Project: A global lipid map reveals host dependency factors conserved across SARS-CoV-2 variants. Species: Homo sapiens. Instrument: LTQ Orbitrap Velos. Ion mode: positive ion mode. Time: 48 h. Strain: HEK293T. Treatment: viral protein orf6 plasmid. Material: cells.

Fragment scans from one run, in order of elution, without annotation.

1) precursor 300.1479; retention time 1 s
strong (>30%): 283.2484 268.3155 225.2849
medium (5-30%): 125.1482 214.9924 258.2482 272.3289 158.1610
weak (<5%): 281.2628 285.1793

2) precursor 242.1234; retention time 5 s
strong (>30%): 142.0998 224.2157 225.1990 140.0292
medium (5-30%): 72.0695 107.0987 183.9955 181.1679 200.1703 87.9756

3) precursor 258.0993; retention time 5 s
strong (>30%): 258.0973
weak (<5%): 116.8521 95.0303 249.8075

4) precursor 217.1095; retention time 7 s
strong (>30%): 173.1757 199.1697 155.1158
medium (5-30%): 129.0649 83.0762 157.9787
weak (<5%): 157.0781

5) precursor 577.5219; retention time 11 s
strong (>30%): 265.3235 247.2067 560.2762 568.8433 559.2631 313.3787 320.8651
medium (5-30%): 219.1722 243.1405 479.3673 156.9236 135.0544 377.0817 199.0256

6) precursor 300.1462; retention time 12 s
strong (>30%): 283.2542 268.3119
medium (5-30%): 273.2734 171.1409 243.1661 97.0431 198.0893 244.1815 237.1955 81.0445 100.1066 78.9960 220.2649 164.1855

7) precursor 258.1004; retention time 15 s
strong (>30%): 258.0974
weak (<5%): 227.6998 124.5533 119.7098 126.6052 151.6431 136.4331

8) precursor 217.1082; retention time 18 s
strong (>30%): 173.2213 155.1621 199.1094 143.1490
medium (5-30%): 176.0992

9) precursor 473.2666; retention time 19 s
strong (>30%): 456.4372 391.0566 250.7389 171.0657 412.8499 405.3430
medium (5-30%): 388.3960 341.1865 445.2509 425.2238 211.0952 223.0893 417.3244 415.0518

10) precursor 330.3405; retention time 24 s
strong (>30%): 330.3380
weak (<5%): 186.0595 269.2691 121.9709 145.1054 243.1548 114.0327 188.8164 98.9851 122.0053

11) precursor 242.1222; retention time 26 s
strong (>30%): 225.2433
medium (5-30%): 178.1831 83.0516 142.1425 206.1813 200.0174 115.0953 181.0851 223.2477 184.2140 109.1285
weak (<5%): 88.0765

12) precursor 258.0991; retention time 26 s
strong (>30%): 258.0971
weak (<5%): 156.8269 127.9749

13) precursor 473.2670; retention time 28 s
strong (>30%): 413.2732 415.3600 387.7129 178.1363 333.1180
medium (5-30%): 391.1529 455.5092 134.9893 365.2695 288.1149 382.8979 123.0834 211.0164 327.2604

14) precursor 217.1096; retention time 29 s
strong (>30%): 199.2101 173.1387 155.0822
medium (5-30%): 129.0504

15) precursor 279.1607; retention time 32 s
strong (>30%): 205.1883
medium (5-30%): 243.2479 149.1438 179.1425 204.1462 262.2874 221.0930 151.1586 231.7517 167.2160 197.0337 159.1367 256.0285
weak (<5%): 219.0615

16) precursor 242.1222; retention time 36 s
strong (>30%): 225.1830 224.2629
medium (5-30%): 142.2504 172.2580 207.2737 106.1371 126.2010
weak (<5%): 189.3968 196.4332

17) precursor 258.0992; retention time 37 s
strong (>30%): 258.0993
weak (<5%): 107.0882 152.0605 231.2594 173.9967 156.8132 133.9816

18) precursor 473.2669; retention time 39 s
strong (>30%): 415.1211 377.3856 390.9846 297.0775 397.2823 417.3431 399.2592 283.1739
medium (5-30%): 383.1907 388.9410 325.2299 400.3685 357.3195 457.0882

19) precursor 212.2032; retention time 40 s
strong (>30%): 135.8535
medium (5-30%): 111.0560 179.1707 178.1760 166.1923 182.0895 98.9195
weak (<5%): 176.2083 164.1360

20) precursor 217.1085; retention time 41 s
strong (>30%): 199.1527 173.1564
medium (5-30%): 158.1193 119.1615 175.9907

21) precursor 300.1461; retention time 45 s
strong (>30%): 283.2363
medium (5-30%): 282.3238 254.2675 269.2809 240.8063 264.1855 256.2671 243.2702 199.1841
weak (<5%): 240.0651 144.8636 95.0331 97.0761 264.7950

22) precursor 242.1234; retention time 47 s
strong (>30%): 225.2953 224.2653
medium (5-30%): 142.2052 206.5992 214.3527 223.3695 152.3563 122.1706 156.3477 125.1726
weak (<5%): 170.1303 138.0881

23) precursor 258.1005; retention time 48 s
strong (>30%): 258.0970
weak (<5%): 154.1464 247.9801 115.0496

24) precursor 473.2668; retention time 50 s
strong (>30%): 414.9287 458.7227 391.0063 455.2663 456.5583 342.8486 429.3159 433.8225 199.1224 387.8357 388.8258 385.2774 367.2899 371.4167

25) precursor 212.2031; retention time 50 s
strong (>30%): 152.1952 136.0962 155.0528 86.1039
medium (5-30%): 180.0818 124.9513 84.0650 153.1279 141.9928

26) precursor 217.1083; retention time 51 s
strong (>30%): 173.1522 199.2091 155.1046
medium (5-30%): 111.1038
weak (<5%): 124.8576 176.1193 128.0994

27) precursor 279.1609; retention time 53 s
strong (>30%): 205.1069 261.2751 149.1276
medium (5-30%): 234.9786 123.1451 220.8300 194.0081 203.0705 219.0247 191.1717 167.0696 109.0825 160.9744 151.1526

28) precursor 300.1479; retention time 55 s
strong (>30%): 283.3224 282.0143
medium (5-30%): 169.1971 226.2001 123.1409
weak (<5%): 137.1470 147.0581 154.1967 82.0709 59.0669 265.2601

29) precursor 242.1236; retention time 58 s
strong (>30%): 225.2653
medium (5-30%): 214.0874 196.1845 207.2223 205.1736 157.0011
weak (<5%): 129.1327

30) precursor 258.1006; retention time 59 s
strong (>30%): 258.0970
weak (<5%): 158.1005 200.1981 200.8147
